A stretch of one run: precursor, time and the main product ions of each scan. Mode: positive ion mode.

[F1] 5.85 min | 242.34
HIGH [>50%] at m/z 210.28 / 242.34.
MID [10-50%] at m/z 164.23 / 201.15 / 224.31.
LOW [<10%] at m/z 55.07 / 122.18 / 124.20 / 136.21 / 147.19 / 150.20 / 160.13 / 168.23 / 173.12 / 173.54 / 175.21 / 182.26 / 182.30 / 192.26 / 193.24 / 242.38 / 242.39 / 242.41.

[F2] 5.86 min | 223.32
HIGH [>50%] at m/z 149.21.
MID [10-50%] at m/z 107.16 / 121.18 / 135.21 / 163.24 / 223.32.
LOW [<10%] at m/z 55.07 / 93.16 / 107.19 / 114.08 / 117.19 / 173.55 / 177.24 / 191.26 / 205.29 / 223.33 / 223.35 / 223.40.

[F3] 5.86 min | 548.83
HIGH [>50%] at m/z 103.14 / 548.76.
MID [10-50%] at m/z 87.13 / 89.15 / 109.17 / 133.22 / 146.85 / 147.21 / 173.54 / 435.56 / 481.61 / 495.64 / 513.67 / 530.74 / 531.72 / 548.72 / 548.83.
LOW [<10%] at m/z 146.84 / 235.35 / 373.50 / 463.58 / 467.62 / 485.74 / 495.68 / 514.68 / 516.71 / 531.68 / 531.79.

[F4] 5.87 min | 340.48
HIGH [>50%] at m/z 280.43 / 340.51.
MID [10-50%] at m/z 80.13 / 88.13 / 95.18 / 140.21 / 202.32 / 262.40.
LOW [<10%] at m/z 161.26 / 166.25 / 177.27 / 203.31 / 205.33 / 220.35 / 248.37 / 294.46.

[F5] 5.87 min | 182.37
HIGH [>50%] at m/z 182.37.
MID [10-50%] at m/z 55.11 / 83.17 / 100.21.
LOW [<10%] at m/z 57.00 / 95.18 / 114.08 / 124.20 / 164.27 / 173.54 / 182.26 / 182.30.

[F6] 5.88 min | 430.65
HIGH [>50%] at m/z 117.17.
MID [10-50%] at m/z 103.14 / 161.24 / 377.50 / 395.53 / 430.65.
LOW [<10%] at m/z 103.18 / 317.42 / 331.45 / 335.44 / 349.47 / 363.47 / 367.50 / 377.53 / 381.50 / 395.56 / 413.55 / 413.61 / 430.69.

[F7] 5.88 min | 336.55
HIGH [>50%] at m/z 336.55.
MID [10-50%] at m/z 336.59.
LOW [<10%] at m/z 135.25 / 188.29 / 189.28 / 206.32 / 231.33 / 243.35 / 277.39 / 304.49 / 305.42 / 318.45 / 318.52 / 319.45 / 336.48 / 336.51.

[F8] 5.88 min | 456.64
HIGH [>50%] at m/z 403.54 / 421.57 / 439.60 / 456.64.
MID [10-50%] at m/z 315.44 / 343.46 / 361.49 / 371.48 / 375.52 / 389.51 / 393.54 / 403.57 / 407.54 / 421.53 / 421.60 / 422.57 / 456.67.

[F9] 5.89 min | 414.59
HIGH [>50%] at m/z 361.49 / 379.51 / 397.54.
MID [10-50%] at m/z 273.38 / 301.41 / 315.44 / 319.40 / 319.43 / 333.46 / 347.46 / 351.49 / 361.52 / 365.45 / 365.49 / 379.48 / 397.51 / 414.59 / 414.64.

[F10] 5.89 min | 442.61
HIGH [>50%] at m/z 245.38 / 407.54 / 425.57.
MID [10-50%] at m/z 227.35 / 301.41 / 347.46 / 361.49 / 365.49 / 375.48 / 379.51 / 389.51 / 389.55 / 393.51 / 407.57 / 408.54 / 442.61 / 442.66.

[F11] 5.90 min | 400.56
HIGH [>50%] at m/z 337.46 / 365.49 / 365.52 / 383.51 / 400.61.
MID [10-50%] at m/z 145.19 / 259.35 / 273.38 / 277.38 / 305.40 / 319.43 / 323.43 / 333.43 / 347.46 / 347.49 / 351.45 / 400.56.

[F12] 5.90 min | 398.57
HIGH [>50%] at m/z 363.47 / 363.50 / 381.50 / 381.53 / 398.54 / 398.61.
MID [10-50%] at m/z 285.39 / 299.42 / 303.42 / 317.45 / 331.41 / 335.44 / 335.48 / 345.48 / 366.48 / 380.51 / 398.58.

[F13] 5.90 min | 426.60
HIGH [>50%] at m/z 391.53 / 409.56 / 426.67.
MID [10-50%] at m/z 103.14 / 113.14 / 285.39 / 303.42 / 331.45 / 345.48 / 349.47 / 363.50 / 373.50 / 377.46 / 377.50 / 391.49 / 391.56 / 408.57 / 409.52 / 426.60 / 426.63.
LOW [<10%] at m/z 373.46.

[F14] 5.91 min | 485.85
HIGH [>50%] at m/z 485.85.
MID [10-50%] at m/z 242.42 / 372.65 / 433.58 / 451.57 / 451.61.
LOW [<10%] at m/z 114.20 / 227.40 / 259.46 / 355.61 / 373.46 / 373.50 / 373.66 / 405.52 / 405.56 / 419.51 / 419.55 / 423.55 / 433.54 / 467.82 / 468.65 / 469.60 / 469.64 / 485.70 / 485.74 / 485.82.

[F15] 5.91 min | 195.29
HIGH [>50%] at m/z 111.15 / 149.24 / 195.29.
MID [10-50%] at m/z 57.09 / 79.13 / 85.11 / 89.15 / 93.16 / 107.19 / 114.08 / 121.18 / 121.22 / 131.22 / 135.21 / 138.20 / 140.17 / 154.20 / 177.27 / 182.22 / 195.27 / 195.28.
LOW [<10%] at m/z 55.07 / 69.10 / 73.01 / 110.07 / 113.08 / 135.18 / 157.20.

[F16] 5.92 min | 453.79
HIGH [>50%] at m/z 453.79.
MID [10-50%] at m/z 209.37 / 210.36 / 435.76.
LOW [<10%] at m/z 100.21 / 115.15 / 173.54 / 226.42 / 326.60 / 336.56 / 373.50 / 401.52 / 401.56 / 419.55 / 419.59 / 436.59 / 436.77 / 437.58 / 437.62 / 453.63 / 453.67 / 453.71.

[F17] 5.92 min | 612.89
HIGH [>50%] at m/z 184.28.
MID [10-50%] at m/z 124.20 / 125.18 / 142.23 / 170.25 / 185.28 / 216.34.
LOW [<10%] at m/z 110.17.

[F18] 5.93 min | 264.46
HIGH [>50%] at m/z 91.14 / 264.46.
MID [10-50%] at m/z 58.12 / 172.30 / 264.42.
LOW [<10%] at m/z 69.14 / 129.22 / 204.34 / 232.36 / 264.38.

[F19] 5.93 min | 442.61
HIGH [>50%] at m/z 391.53 / 409.56 / 427.58.
MID [10-50%] at m/z 331.45 / 345.48 / 349.47 / 359.47 / 363.47 / 363.50 / 373.50 / 377.46 / 377.50 / 381.50 / 381.53 / 391.56 / 395.53 / 409.52.
LOW [<10%] at m/z 331.41.

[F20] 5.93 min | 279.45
HIGH [>50%] at m/z 72.15 / 120.20 / 180.28.
MID [10-50%] at m/z 219.27 / 279.37 / 279.41 / 279.45.
LOW [<10%] at m/z 132.23 / 163.24 / 219.32 / 262.37 / 279.40 / 279.49.

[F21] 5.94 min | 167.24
HIGH [>50%] at m/z 139.21.
MID [10-50%] at m/z 55.07 / 55.11 / 79.13 / 83.17 / 85.04 / 93.16 / 95.14 / 107.19 / 109.17 / 111.15 / 111.19 / 121.18 / 121.22 / 149.24 / 167.24 / 167.27 / 167.32.
LOW [<10%] at m/z 103.07.

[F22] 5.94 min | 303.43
HIGH [>50%] at m/z 303.43 / 303.47.
MID [10-50%] at m/z 95.18 / 99.14 / 111.15 / 135.21 / 173.54 / 230.35 / 258.37 / 272.32 / 286.39 / 303.51.
LOW [<10%] at m/z 69.10 / 135.18 / 187.30 / 209.32 / 215.32 / 243.34 / 243.35.

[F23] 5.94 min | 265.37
HIGH [>50%] at m/z 91.14 / 233.36 / 265.42 / 265.46.
MID [10-50%] at m/z 73.10 / 92.15 / 107.16 / 135.18 / 163.24 / 173.31 / 177.27 / 205.29 / 205.34 / 219.32 / 247.35 / 248.37 / 265.37 / 265.38.
LOW [<10%] at m/z 177.23.

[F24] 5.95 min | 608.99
HIGH [>50%] at m/z 89.15 / 133.22 / 592.95.
MID [10-50%] at m/z 87.13 / 90.15 / 134.22 / 177.29 / 593.95.
LOW [<10%] at m/z 175.27 / 178.29 / 221.36.

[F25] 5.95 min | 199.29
HIGH [>50%] at m/z 139.21 / 167.24.
MID [10-50%] at m/z 74.17 / 93.16 / 111.19.
LOW [<10%] at m/z 55.07 / 79.13 / 83.17 / 97.16 / 111.15 / 115.15 / 121.18 / 135.21 / 141.19.

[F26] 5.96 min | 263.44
HIGH [>50%] at m/z 231.38 / 263.44.
MID [10-50%] at m/z 263.40.
LOW [<10%] at m/z 91.14 / 160.23 / 175.29 / 185.28 / 189.28 / 190.24 / 203.28 / 203.31 / 203.36 / 204.27 / 204.30 / 231.34 / 246.36 / 263.31 / 263.36.

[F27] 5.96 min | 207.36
HIGH [>50%] at m/z 73.14.
MID [10-50%] at m/z 59.11 / 85.04 / 179.28.
LOW [<10%] at m/z 57.09 / 109.17 / 126.11 / 207.31.

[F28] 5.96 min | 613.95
HIGH [>50%] at m/z 613.95.
MID [10-50%] at m/z 170.25.
LOW [<10%] at m/z 86.18 / 99.14 / 110.17 / 111.15 / 125.18 / 128.20 / 142.23 / 171.25 / 173.54 / 173.55 / 184.28 / 185.28 / 216.34 / 377.51 / 483.61 / 501.67 / 519.67 / 543.69 / 543.73 / 561.72 / 561.75 / 565.71 / 579.74 / 579.79 / 596.82 / 613.86.

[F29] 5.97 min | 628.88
HIGH [>50%] at m/z 95.14 / 99.14 / 111.15 / 146.85 / 168.23 / 173.54 / 180.28 / 198.81 / 277.43 / 331.46 / 513.69 / 577.76 / 595.75 / 613.83.
MID [10-50%] at m/z 85.22 / 86.18 / 90.42 / 123.55 / 127.17 / 182.26 / 252.72 / 399.94 / 535.72 / 599.78 / 612.83.

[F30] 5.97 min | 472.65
HIGH [>50%] at m/z 419.55 / 437.58 / 455.61.
MID [10-50%] at m/z 359.47 / 373.50 / 373.53 / 377.50 / 391.53 / 405.52 / 409.56 / 419.58 / 423.55 / 437.61 / 438.58 / 455.64 / 472.65 / 472.68 / 472.70.

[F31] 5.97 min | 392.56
HIGH [>50%] at m/z 173.54 / 361.50 / 362.48 / 375.53 / 376.51 / 377.53.
MID [10-50%] at m/z 215.32 / 297.41 / 313.45 / 316.43 / 333.47 / 344.45 / 348.49 / 359.50 / 361.53 / 376.55.

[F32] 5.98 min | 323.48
HIGH [>50%] at m/z 59.11 / 89.15 / 177.27 / 201.29 / 203.31 / 205.29 / 219.32 / 247.34 / 248.34 / 265.37 / 266.40 / 293.41 / 294.39 / 307.46 / 308.42 / 308.45.

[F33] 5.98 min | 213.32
HIGH [>50%] at m/z 177.27.
MID [10-50%] at m/z 93.16 / 95.14 / 107.19 / 117.19 / 131.22 / 149.24 / 159.24 / 195.29 / 213.32.
LOW [<10%] at m/z 79.13 / 91.14 / 105.17 / 121.22 / 135.21 / 167.27.

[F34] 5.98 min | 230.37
HIGH [>50%] at m/z 177.27 / 195.29 / 213.32.
MID [10-50%] at m/z 107.19 / 149.24 / 159.24.
LOW [<10%] at m/z 85.11 / 93.16 / 95.14 / 117.19 / 131.22 / 135.21 / 167.27 / 174.28 / 230.37.

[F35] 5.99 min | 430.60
HIGH [>50%] at m/z 377.50 / 395.53 / 413.55.
MID [10-50%] at m/z 87.13 / 103.14 / 289.39 / 317.42 / 331.45 / 335.44 / 349.47 / 353.47 / 363.47 / 367.50 / 377.53 / 381.50 / 395.56 / 430.65 / 430.69.

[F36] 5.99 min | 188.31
HIGH [>50%] at m/z 55.11 / 83.17 / 111.19 / 139.21 / 156.26.
MID [10-50%] at m/z 69.14 / 93.16 / 128.23 / 138.23 / 157.24 / 174.28 / 188.36.
LOW [<10%] at m/z 55.07 / 86.18 / 95.18 / 110.21 / 121.18.

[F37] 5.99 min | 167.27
HIGH [>50%] at m/z 107.19 / 109.17 / 167.27.
MID [10-50%] at m/z 79.13 / 81.15 / 85.04 / 93.16 / 105.17 / 107.16 / 121.22 / 149.24.
LOW [<10%] at m/z 55.07 / 67.12 / 91.14 / 95.14 / 121.18 / 131.22 / 167.24.

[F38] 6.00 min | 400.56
HIGH [>50%] at m/z 319.43 / 337.46 / 347.49 / 365.49 / 365.52 / 383.51.
MID [10-50%] at m/z 259.35 / 291.41 / 305.40 / 323.43 / 333.43 / 347.46 / 351.46 / 400.56 / 400.61 / 400.64.

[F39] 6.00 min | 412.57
HIGH [>50%] at m/z 377.50 / 377.53 / 395.53 / 395.56 / 412.57.
MID [10-50%] at m/z 289.39 / 317.42 / 331.45 / 331.48 / 335.45 / 349.47 / 359.47 / 359.51 / 394.54 / 412.60 / 412.65.

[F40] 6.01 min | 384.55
HIGH [>50%] at m/z 321.45 / 349.47 / 367.50 / 384.55.
MID [10-50%] at m/z 243.34 / 261.37 / 275.40 / 289.39 / 303.42 / 317.42 / 331.45 / 331.48 / 335.44 / 352.49 / 384.60 / 384.62.

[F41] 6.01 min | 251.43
HIGH [>50%] at m/z 59.11.
MID [10-50%] at m/z 60.11.
LOW [<10%] at m/z 57.09 / 117.21 / 118.21.

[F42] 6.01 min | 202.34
HIGH [>50%] at m/z 167.27.
MID [10-50%] at m/z 107.19 / 109.17 / 121.22 / 149.24 / 185.30.
LOW [<10%] at m/z 79.13 / 81.15 / 93.16 / 105.17 / 139.25 / 161.23 / 202.29 / 202.32 / 202.34 / 202.36.

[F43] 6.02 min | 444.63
HIGH [>50%] at m/z 391.53 / 409.56.
MID [10-50%] at m/z 303.42 / 317.45 / 331.45 / 345.48 / 349.47 / 363.50 / 373.50 / 377.46 / 377.50 / 381.50 / 381.53 / 395.53 / 409.52 / 427.55 / 427.58 / 444.65 / 444.68 / 444.72.

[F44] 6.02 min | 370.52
HIGH [>50%] at m/z 335.44 / 335.48 / 370.60.
MID [10-50%] at m/z 247.34 / 275.36 / 289.39 / 293.39 / 307.42 / 317.45 / 321.42 / 338.46 / 353.47 / 353.51 / 370.52 / 370.55 / 370.57.

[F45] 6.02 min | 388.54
HIGH [>50%] at m/z 353.47 / 388.60 / 388.63.
MID [10-50%] at m/z 86.18 / 162.24 / 247.34 / 275.36 / 293.39 / 307.42 / 311.42 / 321.42 / 325.45 / 335.44 / 339.44 / 353.51 / 371.50.
LOW [<10%] at m/z 353.44.

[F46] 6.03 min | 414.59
HIGH [>50%] at m/z 379.51 / 397.54.
MID [10-50%] at m/z 273.38 / 301.41 / 315.44 / 319.43 / 333.46 / 337.46 / 347.46 / 351.49 / 361.49 / 365.45 / 365.49 / 379.48 / 397.51 / 414.59 / 414.64 / 414.67.
LOW [<10%] at m/z 319.40.

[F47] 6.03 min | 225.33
HIGH [>50%] at m/z 107.16 / 151.22 / 167.24.
MID [10-50%] at m/z 95.14.
LOW [<10%] at m/z 81.11 / 105.17 / 109.17 / 111.15 / 119.20 / 147.23 / 161.26 / 165.25 / 179.28 / 207.31.

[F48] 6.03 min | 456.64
HIGH [>50%] at m/z 403.54 / 421.57 / 439.60.
MID [10-50%] at m/z 272.40 / 343.46 / 361.49 / 375.52 / 389.47 / 389.51 / 393.51 / 393.54 / 403.57 / 407.50 / 407.54 / 421.53 / 421.60 / 422.57 / 456.64 / 456.68.

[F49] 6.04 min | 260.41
HIGH [>50%] at m/z 151.22 / 167.24.
MID [10-50%] at m/z 95.14 / 107.16 / 153.21 / 211.31 / 225.34 / 228.33 / 260.42 / 260.46.
LOW [<10%] at m/z 97.16 / 165.25 / 173.54 / 179.28 / 185.26 / 260.39.

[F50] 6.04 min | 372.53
HIGH [>50%] at m/z 372.59.
MID [10-50%] at m/z 277.38 / 291.41 / 309.44 / 323.43 / 337.46 / 355.49 / 372.62.
LOW [<10%] at m/z 217.30 / 231.33 / 233.35 / 249.36 / 305.40 / 319.43 / 323.40 / 337.50 / 372.53.

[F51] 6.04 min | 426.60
HIGH [>50%] at m/z 103.14 / 391.53 / 409.56 / 426.60.
MID [10-50%] at m/z 113.14 / 131.16 / 149.19 / 243.29 / 331.45 / 345.48 / 359.47 / 363.50 / 373.50 / 377.50 / 391.49 / 391.56 / 394.54 / 408.57 / 410.55 / 426.56 / 426.64 / 426.67.

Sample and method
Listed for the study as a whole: Synechococcus, environmental samples
Instrument: Orbitrap ID-X
Method: Orbitrap ID-X, positive mode, MS2
Extract: PPL solid-phase extraction
Project: DOM Interlab-LCMS 2021 - lab13
